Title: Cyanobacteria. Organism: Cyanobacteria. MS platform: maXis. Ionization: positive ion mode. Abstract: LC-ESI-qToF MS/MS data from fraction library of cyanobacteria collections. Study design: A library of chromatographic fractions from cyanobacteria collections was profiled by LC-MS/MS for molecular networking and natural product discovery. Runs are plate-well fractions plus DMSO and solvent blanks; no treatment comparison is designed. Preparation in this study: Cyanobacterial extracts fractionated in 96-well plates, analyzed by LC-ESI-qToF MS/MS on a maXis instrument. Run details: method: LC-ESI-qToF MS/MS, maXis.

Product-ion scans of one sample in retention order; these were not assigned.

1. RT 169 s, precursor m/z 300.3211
139.017(41)
142.157(44)
162.975(100)
181.955(37)
183.953(38)
206.200(37)
209.149(37)
219.065(37)
224.921(41)
236.176(42)
239.048(42)
240.987(48)
241.014(40)
242.981(44)
249.064(40)
263.736(83)
271.912(44)
275.203(67)

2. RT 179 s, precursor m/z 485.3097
131.082(23)
159.121(28)
192.142(30)
214.162(23)
240.119(27)
286.091(24)
308.015(24)
310.934(23)
333.152(25)
338.259(24)
348.895(25)
364.948(23)
379.115(30)
412.272(25)
413.264(38)
424.662(24)
466.340(24)
470.286(100)

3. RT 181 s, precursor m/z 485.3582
125.959(33)
131.089(29)
177.100(25)
213.168(27)
216.185(22)
224.903(25)
226.170(21)
244.179(21)
283.083(22)
351.096(23)
359.253(21)
372.008(26)
412.284(82)
413.268(70)
414.258(46)
430.289(31)
466.319(36)
470.288(100)

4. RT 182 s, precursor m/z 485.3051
122.876(81)
131.083(57)
199.176(82)
235.138(74)
254.899(56)
259.094(71)
267.119(64)
275.897(68)
328.996(55)
329.899(57)
350.896(69)
371.187(62)
412.282(100)
414.286(58)
420.204(58)
422.676(68)
442.991(64)
455.132(66)

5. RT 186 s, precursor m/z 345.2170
100.990(23)
137.054(38)
159.044(25)
164.963(22)
167.064(31)
199.075(26)
240.232(31)
243.083(27)
251.741(28)
264.905(28)
265.946(23)
300.142(28)
302.885(25)
304.068(26)
304.127(100)
305.144(25)
325.134(26)
343.174(43)

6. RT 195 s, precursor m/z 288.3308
120.098(31)
146.008(41)
159.114(36)
170.958(36)
173.097(32)
183.079(42)
185.855(48)
209.116(33)
210.073(34)
220.936(37)
229.168(40)
243.059(37)
248.126(33)
249.024(36)
251.735(36)
263.121(35)
273.927(37)
286.309(100)

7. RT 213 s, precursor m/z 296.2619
55.029(52)
105.057(46)
115.005(46)
140.139(79)
158.964(43)
162.972(65)
163.044(56)
207.004(61)
214.916(46)
217.047(55)
236.985(50)
244.946(56)
257.246(100)
264.103(44)
275.257(48)
275.993(47)
292.922(50)
294.152(49)

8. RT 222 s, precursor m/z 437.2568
99.989(35)
120.016(40)
140.049(35)
153.045(38)
305.120(36)
320.041(37)
342.782(36)
345.152(54)
356.415(38)
361.172(43)
373.199(35)
376.038(40)
376.169(40)
398.889(35)
416.744(35)
427.465(43)
434.289(38)
435.276(100)

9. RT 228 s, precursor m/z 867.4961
178.047(5)
237.144(5)
257.106(4)
267.178(4)
333.196(4)
423.401(4)
449.246(4)
453.166(100)
454.169(32)
455.165(15)
456.166(6)
456.811(4)
464.877(4)
705.868(4)
713.938(4)
746.961(5)
764.703(5)
806.727(5)

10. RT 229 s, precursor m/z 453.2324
232.992(69)
258.938(78)
292.040(65)
299.890(80)
306.941(100)
337.110(63)
338.152(69)
349.004(63)
351.380(65)
351.727(69)
353.970(65)
373.211(74)
375.159(72)
377.414(83)
390.890(75)
402.423(72)
403.486(74)
425.895(66)

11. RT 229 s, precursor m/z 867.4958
107.969(5)
277.082(5)
418.192(5)
428.886(6)
437.188(6)
438.196(8)
451.252(6)
452.746(6)
453.168(100)
454.170(30)
455.169(6)
456.181(10)
636.752(6)
688.706(6)
694.757(6)
777.659(5)
777.759(5)
857.814(5)

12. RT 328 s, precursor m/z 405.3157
116.054(51)
162.946(46)
242.923(59)
244.947(90)
266.734(67)
283.145(65)
293.131(100)
303.099(67)
307.051(56)
329.865(63)
335.280(54)
360.343(51)
364.043(65)
402.872(53)
403.195(41)
403.243(89)

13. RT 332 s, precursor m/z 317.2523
120.087(29)
143.050(30)
159.110(30)
184.027(26)
191.975(27)
197.043(37)
203.140(30)
206.945(32)
214.135(27)
224.983(28)
231.904(26)
233.738(32)
251.936(36)
266.062(30)
280.010(27)
282.249(28)
315.085(30)
315.227(100)

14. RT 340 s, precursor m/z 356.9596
107.972(42)
135.050(51)
227.124(52)
243.128(42)
244.829(50)
267.925(57)
272.062(42)
274.730(50)
282.169(42)
288.923(100)
292.906(44)
313.176(55)
326.940(51)
332.197(46)
332.927(49)
333.050(44)
345.912(48)
355.284(50)

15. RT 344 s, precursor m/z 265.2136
149.093(23)
156.032(20)
160.915(29)
187.000(24)
187.090(19)
188.921(23)
196.047(19)
197.971(19)
201.117(20)
202.120(21)
203.029(22)
209.060(21)
219.137(30)
220.116(30)
226.052(26)
237.114(26)
263.123(100)

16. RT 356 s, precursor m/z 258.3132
102.949(25)
123.081(24)
133.101(16)
151.113(20)
156.986(20)
159.136(20)
175.050(21)
179.140(28)
179.971(16)
192.936(18)
196.924(19)
207.174(17)
211.168(28)
217.081(19)
241.274(21)
256.053(21)
256.260(50)
256.298(100)

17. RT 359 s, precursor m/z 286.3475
90.975(38)
125.098(32)
133.101(49)
144.984(35)
152.948(42)
177.051(33)
191.075(33)
202.988(39)
206.899(35)
220.939(85)
232.926(34)
235.057(44)
238.905(44)
259.982(35)
268.294(48)
273.910(44)
278.766(40)
284.293(100)

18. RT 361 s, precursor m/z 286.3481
123.111(71)
141.013(69)
155.097(77)
156.141(66)
206.985(61)
209.118(64)
213.111(64)
220.929(100)
227.027(61)
232.098(59)
249.186(67)
258.921(59)
266.033(63)
267.203(60)
268.304(71)
282.086(69)
284.147(63)
284.189(61)

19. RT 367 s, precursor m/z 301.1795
129.854(62)
144.913(66)
186.993(64)
214.019(64)
225.070(63)
233.156(59)
236.922(71)
239.820(81)
242.921(62)
245.073(100)
247.161(58)
258.275(85)
259.257(62)
261.177(63)
265.090(78)
268.118(60)
291.169(70)
299.204(58)

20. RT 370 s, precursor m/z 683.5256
214.165(66)
226.940(54)
230.111(66)
236.133(51)
276.092(48)
343.144(100)
357.141(50)
362.925(56)
476.522(60)
541.739(47)
595.855(56)
604.113(50)
611.330(64)
613.783(57)
615.737(70)
632.951(51)
636.833(61)
680.366(52)

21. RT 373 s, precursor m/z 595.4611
212.900(77)
311.167(77)
312.900(83)
329.855(89)
331.191(79)
347.166(79)
363.904(83)
369.086(87)
447.405(83)
456.857(79)
458.055(77)
467.352(96)
485.912(100)
528.843(81)
529.910(94)
547.917(83)
555.119(96)
592.411(79)

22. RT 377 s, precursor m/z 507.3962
117.090(46)
174.022(51)
200.095(49)
216.922(47)
225.091(61)
247.092(50)
266.917(44)
288.922(100)
307.359(51)
377.223(57)
397.995(47)
401.832(46)
404.825(48)
413.913(45)
423.065(58)
450.660(50)
460.199(47)
463.796(46)

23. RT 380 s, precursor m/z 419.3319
104.915(63)
171.060(56)
205.083(64)
216.914(67)
247.052(53)
277.695(59)
278.235(73)
283.006(45)
293.141(45)
326.877(69)
333.167(47)
336.853(55)
343.991(51)
352.896(100)
364.212(59)
416.302(52)

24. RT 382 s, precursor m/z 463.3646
127.035(92)
219.882(79)
233.115(77)
246.964(92)
278.897(83)
301.820(88)
301.844(83)
334.033(79)
337.152(98)
377.181(98)
385.240(88)
392.205(100)
436.931(92)
439.151(79)
442.188(81)
461.216(96)
461.293(88)
461.422(77)

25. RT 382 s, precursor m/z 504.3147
107.968(78)
173.076(97)
210.098(60)
214.961(100)
215.092(69)
219.100(79)
247.218(79)
311.300(88)
348.331(78)
353.091(64)
359.197(64)
388.866(71)
397.183(79)
408.249(66)
421.222(62)
422.227(62)
442.850(67)
485.339(67)

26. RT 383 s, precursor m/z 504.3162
135.051(50)
151.096(49)
164.102(52)
207.138(55)
216.932(43)
291.221(45)
331.329(58)
374.871(49)
381.198(52)
411.695(50)
416.839(44)
424.176(54)
430.652(49)
438.339(51)
444.222(100)
445.231(53)
485.961(52)
501.549(46)

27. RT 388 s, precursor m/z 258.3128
97.041(60)
107.085(52)
119.082(54)
143.994(57)
178.984(48)
180.990(49)
182.930(52)
184.993(76)
202.988(47)
206.925(53)
216.929(48)
224.199(52)
227.141(47)
241.129(62)
241.271(51)
256.155(51)
256.297(100)
256.324(51)

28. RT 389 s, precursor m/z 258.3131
113.070(55)
131.086(50)
176.015(46)
179.955(46)
187.055(46)
187.162(53)
188.023(38)
190.103(37)
210.086(44)
214.915(43)
215.977(39)
227.087(48)
229.043(47)
232.928(38)
233.064(41)
245.977(43)
256.266(100)
256.303(52)

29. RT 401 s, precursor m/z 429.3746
119.054(41)
142.014(33)
157.099(40)
177.080(40)
197.100(38)
222.934(33)
225.010(37)
226.949(100)
227.956(35)
252.038(30)
278.890(33)
292.904(31)
295.139(32)
315.225(58)
317.202(35)
337.833(32)
375.255(33)
427.148(35)

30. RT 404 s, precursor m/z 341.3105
106.086(62)
133.083(76)
135.003(62)
178.097(92)
197.150(92)
228.890(65)
240.237(61)
270.984(62)
282.956(68)
298.049(61)
301.077(65)
313.175(76)
316.140(64)
316.806(65)
321.267(70)
322.388(76)
325.231(85)
339.252(100)

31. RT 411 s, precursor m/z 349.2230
118.081(87)
197.243(68)
206.914(63)
217.932(100)
237.920(65)
261.190(75)
271.167(58)
285.002(73)
295.132(93)
302.899(60)
306.119(63)
309.203(68)
310.869(97)
315.253(70)
315.924(70)
333.277(72)
347.191(78)
347.256(73)

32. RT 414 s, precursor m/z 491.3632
216.925(47)
226.943(46)
233.127(54)
268.858(52)
274.863(49)
278.179(46)
280.994(49)
288.919(87)
299.076(55)
305.203(69)
350.883(53)
379.170(100)
391.302(47)
419.173(62)
424.895(86)
426.383(73)
455.277(46)
489.819(83)

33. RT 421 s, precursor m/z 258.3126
113.072(29)
129.091(28)
134.100(35)
175.045(26)
178.985(32)
185.150(32)
187.118(27)
196.913(25)
209.986(38)
214.920(33)
217.962(35)
218.909(32)
236.109(27)
236.932(28)
237.156(44)
241.191(27)
256.259(28)
256.302(100)

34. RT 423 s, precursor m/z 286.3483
58.897(9)
113.129(22)
128.895(11)
133.031(10)
137.128(10)
153.163(9)
186.882(9)
206.880(11)
207.874(12)
220.935(11)
240.012(9)
253.139(10)
255.046(10)
268.299(9)
269.299(13)
272.102(10)
284.146(10)
284.331(100)

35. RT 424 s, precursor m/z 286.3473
48.990(9)
141.159(11)
150.151(10)
165.868(10)
183.895(10)
205.211(10)
221.108(14)
234.095(12)
235.076(12)
237.217(19)
238.860(12)
242.035(10)
242.153(10)
244.257(15)
244.988(11)
284.292(17)
284.330(100)
284.818(10)

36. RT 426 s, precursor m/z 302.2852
133.106(45)
140.112(56)
140.140(56)
159.116(47)
165.131(52)
177.062(56)
189.930(53)
215.960(60)
233.940(46)
236.923(46)
245.201(58)
259.973(42)
262.872(42)
266.141(60)
266.248(57)
273.150(43)
287.932(51)
300.324(100)

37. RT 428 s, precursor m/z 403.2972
109.098(63)
122.060(65)
135.086(100)
278.697(60)
285.294(71)
302.237(53)
304.804(56)
311.297(73)
319.226(56)
329.285(74)
337.885(63)
364.205(60)
396.239(100)
400.951(71)
401.163(84)
401.228(74)

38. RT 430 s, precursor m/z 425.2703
149.065(29)
205.103(39)
205.856(41)
220.963(28)
241.920(33)
285.250(31)
288.918(100)
295.185(33)
298.798(28)
313.164(31)
317.716(35)
346.176(28)
348.862(31)
365.193(79)
385.164(47)
386.180(38)
387.247(30)
423.227(29)

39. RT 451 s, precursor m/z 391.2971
135.111(91)
149.021(93)
165.907(83)
192.241(83)
259.068(80)
282.116(87)
293.210(74)
295.057(74)
305.909(76)
308.225(80)
322.902(91)
328.985(83)
334.680(78)
350.697(91)
359.246(80)
370.176(94)
370.371(100)
389.256(91)

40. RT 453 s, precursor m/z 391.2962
63.023(45)
149.019(54)
219.890(50)
221.179(69)
253.924(49)
262.184(75)
282.895(45)
283.096(46)
304.820(45)
319.859(100)
339.063(63)
348.011(52)
349.173(67)
360.949(46)
366.254(58)
389.116(60)
389.224(60)
389.290(94)

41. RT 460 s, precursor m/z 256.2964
95.083(64)
102.093(68)
114.039(57)
135.056(58)
141.841(55)
144.135(57)
150.058(80)
153.133(68)
163.023(64)
163.149(100)
186.982(58)
188.984(55)
195.917(68)
202.988(54)
210.967(53)
233.894(66)
237.107(54)
238.088(65)

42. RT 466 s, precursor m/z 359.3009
100.074(49)
153.020(48)
158.967(57)
219.012(53)
220.944(63)
221.937(59)
268.304(65)
288.920(73)
294.879(54)
301.169(65)
306.066(48)
311.142(52)
336.894(68)
337.657(73)
338.332(68)
339.345(77)
357.152(54)
357.236(100)

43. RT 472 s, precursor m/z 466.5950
134.063(52)
187.118(45)
226.949(47)
262.927(43)
283.167(42)
297.980(51)
298.871(54)
330.901(41)
333.135(41)
350.079(42)
353.264(100)
354.263(52)
354.299(40)
356.840(52)
371.069(40)
385.178(47)
388.925(48)
391.157(60)

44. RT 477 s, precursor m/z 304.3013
70.057(100)
93.069(68)
94.984(66)
172.952(82)
218.100(98)
233.030(96)
259.241(91)
278.063(79)
286.822(80)
301.100(79)

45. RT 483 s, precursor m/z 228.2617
76.927(29)
101.002(30)
128.952(59)
136.047(34)
137.094(28)
143.992(34)
145.069(30)
145.928(55)
145.950(37)
158.965(75)
161.973(30)
163.939(100)
179.923(39)
181.016(30)
186.956(76)
210.224(29)
219.156(30)
224.134(30)

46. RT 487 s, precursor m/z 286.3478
137.143(20)
141.126(20)
175.962(19)
183.210(24)
190.166(22)
199.147(21)
215.807(18)
216.012(20)
220.935(41)
243.238(25)
247.026(20)
256.165(20)
267.245(20)
268.297(21)
269.230(30)
273.176(23)
277.963(23)
284.295(100)

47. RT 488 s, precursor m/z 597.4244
149.058(71)
158.955(56)
169.028(60)
171.042(57)
229.125(57)
231.057(64)
235.140(59)
256.910(53)
271.131(60)
275.084(100)
285.122(74)
309.200(54)
325.281(83)
347.143(53)
463.861(57)
472.235(61)
475.306(67)
595.345(57)

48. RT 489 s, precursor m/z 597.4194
138.065(60)
156.075(52)
173.049(56)
226.951(100)
243.933(58)
275.091(54)
288.922(60)
292.141(51)
320.140(57)
326.869(58)
391.180(60)
450.893(54)
451.125(63)
498.908(67)
528.847(88)
575.502(61)
583.931(55)
595.366(95)

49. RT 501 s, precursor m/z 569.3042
186.134(43)
191.788(46)
220.942(42)
226.949(100)
255.153(91)
263.123(52)
298.248(60)
303.155(47)
362.926(71)
400.672(48)
430.909(85)
431.914(46)
522.805(54)
523.984(46)
528.463(61)
563.624(51)
567.263(58)
567.358(51)

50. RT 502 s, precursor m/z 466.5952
175.951(81)
188.102(81)
240.267(81)
242.284(100)
276.184(81)
312.076(93)
315.305(98)
328.724(98)
330.911(75)
391.377(92)
402.813(88)
415.923(95)
430.271(76)
430.776(75)
439.271(75)
454.810(76)
455.812(93)
464.465(73)

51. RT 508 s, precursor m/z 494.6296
215.066(35)
226.953(79)
236.136(33)
254.137(31)
270.309(34)
288.915(100)
288.956(44)
294.931(32)
308.907(34)
320.903(41)
356.915(34)
360.870(31)
365.862(39)
424.898(35)
451.003(32)
453.077(34)
453.182(34)
470.304(36)

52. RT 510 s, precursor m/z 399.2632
63.970(67)
136.052(50)
137.138(75)
142.901(54)
150.002(57)
156.139(100)
158.146(50)
194.119(49)
221.070(60)
273.105(55)
301.892(58)
350.735(63)
354.952(54)
361.279(71)
371.200(58)
373.143(55)
380.770(51)
390.229(65)

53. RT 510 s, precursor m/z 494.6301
82.882(74)
140.140(39)
207.152(42)
226.953(100)
242.287(62)
261.145(41)
279.176(47)
288.924(59)
293.054(39)
296.101(40)
362.430(41)
362.926(42)
385.139(42)
386.868(46)
399.206(46)
425.017(44)
425.867(40)
430.892(43)

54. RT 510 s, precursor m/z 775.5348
183.934(2)
243.950(3)
323.901(2)
326.223(2)
327.162(2)
347.248(2)
370.391(2)
399.210(100)
400.212(26)
401.210(10)
402.200(3)
590.801(2)

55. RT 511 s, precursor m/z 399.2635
156.138(100)
397.290(90)

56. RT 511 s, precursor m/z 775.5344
399.211(100)
400.213(18)
401.209(11)
402.213(3)

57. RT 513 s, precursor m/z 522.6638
164.921(60)
199.864(63)
226.947(100)
245.131(58)
273.120(69)
299.070(69)
357.938(63)
388.855(82)
399.209(92)
413.266(55)
482.247(56)
486.013(56)
489.340(71)
498.810(69)
519.349(91)
519.842(64)
521.072(62)
521.145(59)

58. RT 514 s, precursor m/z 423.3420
111.117(25)
185.081(28)
207.879(39)
216.920(32)
224.139(23)
226.957(25)
234.947(26)
288.924(40)
340.856(23)
358.152(29)
379.805(29)
379.980(29)
385.739(26)
386.177(29)
387.128(34)
404.988(24)
421.189(25)
421.274(100)

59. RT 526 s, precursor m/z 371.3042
156.934(67)
229.854(52)
245.165(52)
259.122(51)
301.207(83)
302.218(100)
315.114(80)
355.061(58)
369.256(51)

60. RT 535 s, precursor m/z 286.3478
51.940(6)
102.096(7)
107.091(7)
125.035(9)
128.105(5)
140.116(8)
147.079(6)
157.086(11)
171.055(6)
195.168(6)
203.891(5)
207.123(7)
217.002(7)
217.116(6)
220.936(6)
268.300(6)
284.182(6)
284.293(100)
